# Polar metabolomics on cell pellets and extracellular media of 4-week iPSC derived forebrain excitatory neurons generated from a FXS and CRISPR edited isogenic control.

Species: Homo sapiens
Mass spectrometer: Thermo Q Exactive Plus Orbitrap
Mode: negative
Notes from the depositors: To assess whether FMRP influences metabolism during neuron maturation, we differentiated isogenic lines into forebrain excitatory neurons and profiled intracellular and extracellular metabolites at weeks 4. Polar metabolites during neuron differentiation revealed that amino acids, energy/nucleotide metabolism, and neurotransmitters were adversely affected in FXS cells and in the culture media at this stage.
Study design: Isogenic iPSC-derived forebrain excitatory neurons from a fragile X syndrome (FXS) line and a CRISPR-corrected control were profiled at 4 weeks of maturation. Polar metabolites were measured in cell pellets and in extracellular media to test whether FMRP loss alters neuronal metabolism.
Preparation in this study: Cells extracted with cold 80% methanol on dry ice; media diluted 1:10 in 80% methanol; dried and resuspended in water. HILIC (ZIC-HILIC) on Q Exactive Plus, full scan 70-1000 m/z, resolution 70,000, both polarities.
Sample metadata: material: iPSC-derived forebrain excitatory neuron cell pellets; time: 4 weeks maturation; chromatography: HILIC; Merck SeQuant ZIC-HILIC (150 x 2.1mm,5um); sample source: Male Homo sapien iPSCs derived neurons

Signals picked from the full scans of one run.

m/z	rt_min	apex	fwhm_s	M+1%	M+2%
132.019	2.52	1.6e5	9	-	-
146.054	2.52	1.6e5	12	-	-
135.030	2.52	1.6e5	10	-	-
228.089	2.52	1.5e5	10	-	-
188.057	2.52	1.5e5	14	-	-
212.094	2.52	1.5e5	13	-	-
200.057	2.52	1.4e5	13	-	-
151.039	2.52	1.3e5	42	-	-
160.062	2.52	1.3e5	9	-	-
155.035	2.52	1.3e5	10	-	-
239.105	2.52	1.2e5	10	-	-
143.034	2.52	1.1e5	17	-	-
243.100	2.52	1.0e5	12	-	-
107.049	2.52	1.0e5	52	-	-
177.041	2.52	1.0e5	12	-	-
226.073	2.52	1.0e5	7	-	-
203.057	2.52	9.7e4	12	-	-
147.030	2.52	9.7e4	9	-	-
84.027	2.52	9.7e4	6	-	-
147.055	2.52	9.6e4	12	-	-
117.045	2.52	9.5e4	6	-	-
242.104	2.52	9.5e4	12	-	-
151.062	2.52	9.5e4	13	-	-
199.062	2.52	9.4e4	20	-	-
122.071	2.52	8.9e4	12	-	-
172.051	2.52	8.8e4	13	-	-
223.073	2.52	8.8e4	10	-	-
253.084	2.52	8.7e4	4	-	-
135.019	2.52	8.5e4	9	-	-
93.045	2.52	8.5e4	10	-	-
229.084	2.52	8.3e4	10	-	-
92.032	2.52	8.2e4	19	-	-
232.084	2.52	8.2e4	6	-	-
180.077	2.52	7.9e4	16	-	-
149.035	2.52	7.9e4	13	-	-
217.072	2.52	7.8e4	83	-	-
219.088	2.52	7.5e4	7	-	-
172.070	2.52	7.2e4	10	-	-
119.034	2.52	6.8e4	13	-	-
252.100	2.52	6.7e4	7	-	-
230.068	2.52	6.5e4	10	-	-
257.116	2.52	6.2e4	13	-	-
109.028	2.52	6.0e4	6	-	-
244.084	2.52	5.9e4	10	-	-
264.101	2.52	5.6e4	13	-	-
125.023	2.52	5.6e4	74	-	-
146.024	2.54	2.1e5	25	-	-
197.154	2.59	6.5e4	35	-	-
267.100	2.59	5.9e4	4	-	-
107.037	2.61	8.8e4	10	-	-
73.016	2.61	7.4e4	12	-	-
336.132	2.64	1.4e5	32	-	-
100.984	2.64	1.3e5	179	-	-
372.108	2.64	9.7e4	32	24	34
93.000	2.64	7.5e4	36	-	-
122.897	2.64	5.8e4	16	-	-
131.070	2.71	1.5e5	39	-	-
97.065	2.71	1.1e5	49	-	-
186.113	2.71	9.0e4	33	-	-
149.000	2.73	9.7e4	25	-	-
150.001	2.73	5.4e4	16	-	-
182.046	2.76	8.9e4	9	-	-
205.092	2.76	8.5e4	35	-	-
106.048	2.76	6.3e4	10	-	-
74.989	2.76	5.2e4	33	-	-
269.116	2.76	5.9e4	18	-	-
225.089	2.78	2.1e5	4	-	-
188.092	2.78	1.6e5	54	-	-
228.089	2.78	1.6e5	4	-	-
155.035	2.78	1.3e5	6	-	-
185.046	2.78	8.8e4	38	-	-
226.073	2.78	8.5e4	6	-	-
232.084	2.78	7.8e4	4	-	-
240.089	2.78	6.9e4	19	-	-
219.088	2.78	6.7e4	17	-	-
252.100	2.78	6.5e4	20	-	-
230.068	2.78	6.0e4	4	-	-
149.082	2.78	5.9e4	19	-	-
264.101	2.78	5.8e4	6	-	-
266.116	2.78	5.6e4	4	-	-
223.103	2.85	6.8e4	25	-	-
102.063	2.88	4.0e5	41	-	-
116.927	2.88	1.9e5	150	-	-
107.037	2.88	8.7e4	6	-	-
100.998	2.88	5.4e4	10	-	-
98.948	2.95	2.1e5	13	-	-
201.089	2.95	5.2e4	16	-	-
194.104	2.97	3.3e5	29	-	-
230.105	2.97	1.1e5	11	-	-
211.073	2.97	1.0e5	12	-	-
151.061	2.97	9.0e4	22	-	-
203.057	2.97	8.5e4	14	-	-
115.014	2.97	8.5e4	10	-	-
118.004	2.97	7.9e4	9	-	-
132.039	2.97	7.4e4	9	-	-
115.029	2.97	7.3e4	12	-	-
172.070	2.97	7.3e4	10	-	-
182.046	2.97	7.2e4	10	-	-
121.059	2.97	7.0e4	16	-	-
153.066	2.97	7.0e4	38	-	-
139.975	2.97	7.0e4	132	-	-
125.071	2.97	6.4e4	52	-	-
79.029	2.97	6.3e4	23	-	-
93.044	2.97	6.2e4	19	-	-
192.077	2.97	5.5e4	10	-	-
197.082	2.97	5.5e4	13	-	-
231.100	2.97	5.4e4	4	-	-
218.068	2.97	5.3e4	10	-	-
76.003	3.00	1.8e5	12	-	-
94.003	3.00	1.5e5	9	-	-
76.987	3.00	1.0e5	22	-	-
84.027	3.00	8.9e4	46	-	-
84.019	3.00	5.5e4	12	-	-
124.062	3.05	7.2e4	28	-	-
147.047	3.07	5.5e4	9	-	-
192.981	3.12	2.6e5	19	-	-
135.011	3.14	2.3e5	35	-	-
176.020	3.17	5.6e4	12	-	-
117.020	3.19	1.4e5	12	-	-
241.083	3.19	1.2e5	26	-	-
78.985	3.19	9.9e4	17	-	-
223.073	3.19	8.9e4	3	-	-
143.035	3.19	8.7e4	6	-	-
97.003	3.19	7.7e4	23	-	-
126.030	3.19	7.6e4	42	-	-
158.054	3.19	7.2e4	13	-	-
136.014	3.19	7.2e4	32	-	-
84.019	3.19	7.1e4	14	-	-
126.055	3.19	6.7e4	111	-	-
266.116	3.19	6.6e4	3	-	-
123.030	3.19	6.5e4	9	-	-
189.041	3.19	6.4e4	14	-	-
84.044	3.19	6.1e4	6	-	-
207.088	3.19	5.9e4	10	-	-
118.004	3.19	5.8e4	16	-	-
99.055	3.19	5.5e4	22	-	-
149.082	3.19	5.4e4	7	-	-
82.945	3.22	2.3e5	22	-	-
130.929	3.22	1.6e5	22	-	-
144.066	3.22	9.9e4	87	-	-
84.942	3.24	1.4e5	23	-	-
185.111	3.24	6.0e4	36	-	-
218.068	3.26	5.6e4	14	-	-
240.089	3.26	5.4e4	10	-	-
117.055	3.29	2.1e5	42	-	-
139.075	3.29	2.0e5	20	-	-
99.007	3.29	1.7e5	48	-	-
206.046	3.29	8.6e4	126	-	-
228.932	3.31	9.1e4	52	-	-
176.038	3.34	3.6e5	39	-	-
80.010	3.34	9.6e4	142	-	-
184.069	3.36	1.7e5	20	-	-
229.084	3.41	8.3e4	3	-	-
107.037	3.41	8.0e4	9	-	-
215.104	3.41	6.0e4	58	-	-
130.058	3.43	6.9e4	42	-	-
153.981	3.43	6.2e4	16	-	-
162.959	3.46	1.5e5	107	-	-
88.047	3.48	6.3e4	39	-	-
224.104	3.51	1.2e5	53	-	-
122.966	3.51	6.9e4	93	-	-
107.037	3.53	1.0e5	6	-	-
168.049	3.53	5.8e4	75	-	-
354.142	3.55	1.4e5	39	-	-
172.070	3.58	6.5e4	14	-	-
114.018	3.60	3.1e5	7	-	-
76.987	3.60	1.9e5	23	-	-
115.014	3.60	1.2e5	22	-	-
93.044	3.60	1.1e5	35	-	-
79.029	3.60	8.7e4	23	-	-
158.054	3.60	7.2e4	22	-	-
197.082	3.60	6.3e4	64	-	-
135.038	3.60	5.6e4	17	-	-
133.991	3.63	1.3e5	22	-	-
143.035	3.63	7.0e4	29	-	-
108.032	3.63	6.6e4	33	-	-
85.028	3.65	3.7e5	45	-	-
168.066	3.67	4.5e5	19	9	-
150.055	3.67	1.3e5	22	-	-
155.070	3.67	1.0e5	17	-	-
94.003	3.70	2.8e5	16	-	-
84.027	3.70	1.3e5	26	-	-
73.016	3.70	9.3e4	82	-	-
141.030	3.70	8.1e4	32	-	-
119.070	3.70	7.6e4	20	-	-
132.039	3.70	5.5e4	19	-	-
191.082	3.72	1.5e5	41	-	-
149.082	3.72	6.3e4	36	-	-
138.055	3.72	6.1e4	35	-	-
76.003	3.75	2.2e5	26	-	-
100.998	3.75	1.3e5	16	-	-
72.992	3.75	7.9e4	39	-	-
109.003	3.75	6.9e4	12	-	-
84.044	3.75	5.8e4	68	-	-
139.014	3.75	5.7e4	9	-	-
148.062	3.77	8.4e4	32	-	-
84.019	3.77	7.5e4	13	-	-
170.046	3.77	5.6e4	20	-	-
201.089	3.77	5.5e4	25	-	-
135.030	3.84	1.8e5	26	-	-
